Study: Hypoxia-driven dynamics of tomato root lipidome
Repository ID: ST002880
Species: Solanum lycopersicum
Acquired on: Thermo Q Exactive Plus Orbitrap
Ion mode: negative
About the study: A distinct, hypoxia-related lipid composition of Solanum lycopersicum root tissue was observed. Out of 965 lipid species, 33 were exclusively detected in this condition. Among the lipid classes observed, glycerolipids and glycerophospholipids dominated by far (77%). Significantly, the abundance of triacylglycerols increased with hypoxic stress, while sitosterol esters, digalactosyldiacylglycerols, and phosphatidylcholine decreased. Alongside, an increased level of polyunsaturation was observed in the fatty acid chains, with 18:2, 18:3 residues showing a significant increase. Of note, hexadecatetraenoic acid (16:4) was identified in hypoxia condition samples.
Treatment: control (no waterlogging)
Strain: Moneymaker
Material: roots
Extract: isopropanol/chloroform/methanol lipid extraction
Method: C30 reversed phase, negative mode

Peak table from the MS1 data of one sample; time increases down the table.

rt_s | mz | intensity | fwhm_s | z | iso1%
301 | 115.9149 | 1.9e5 | 17 | - | -
301 | 144.9161 | 1.2e5 | 38 | - | -
301 | 535.3002 | 9.0e4 | 14 | 1 | 39
306 | 487.2892 | 1.1e5 | 13 | 1 | 44
306 | 144.9167 | 1.0e5 | 11 | - | -
307 | 285.2438 | 8.6e4 | 25 | - | -
309 | 112.9882 | 1.0e5 | 67 | - | -
309 | 480.3098 | 8.2e4 | 14 | - | -
309 | 113.0240 | 7.8e4 | 13 | - | -
312 | 147.9201 | 3.3e5 | 369 | - | -
312 | 116.9235 | 1.3e5 | 27 | - | -
312 | 116.8870 | 9.9e4 | 8 | - | -
312 | 132.8725 | 6.4e4 | 55 | - | -
312 | 170.8324 | 5.9e4 | 28 | - | -
314 | 117.9239 | 2.8e5 | 54 | - | -
314 | 115.9152 | 2.3e5 | 35 | - | -
314 | 437.2580 | 1.4e5 | 14 | - | -
314 | 112.9450 | 1.3e5 | 30 | - | -
314 | 144.8656 | 1.1e5 | 51 | - | -
314 | 102.9364 | 6.8e4 | 51 | - | -
314 | 482.9575 | 6.5e4 | 27 | - | -
315 | 101.9227 | 2.0e5 | 124 | - | -
315 | 112.9809 | 1.3e5 | 20 | - | -
315 | 596.9353 | 7.7e4 | 65 | - | -
315 | 112.9977 | 5.7e4 | 14 | - | -
320 | 148.9380 | 1.6e5 | 41 | - | -
320 | 112.9884 | 1.5e5 | 28 | - | -
320 | 116.9314 | 1.3e5 | 74 | - | -
320 | 496.9731 | 8.7e4 | 27 | - | -
320 | 137.8907 | 7.9e4 | 14 | - | -
320 | 166.9777 | 7.4e4 | 19 | - | -
322 | 115.9599 | 2.3e5 | 25 | - | -
322 | 113.0231 | 2.1e5 | 14 | - | -
322 | 159.0393 | 1.7e5 | 27 | - | -
322 | 144.9786 | 1.2e5 | 57 | - | -
322 | 538.1335 | 1.1e5 | 19 | 1 | 44
322 | 116.9679 | 1.1e5 | 35 | - | -
322 | 115.9405 | 8.2e4 | 79 | - | -
322 | 383.2594 | 6.8e4 | 36 | - | -
323 | 144.9283 | 1.4e5 | 35 | - | -
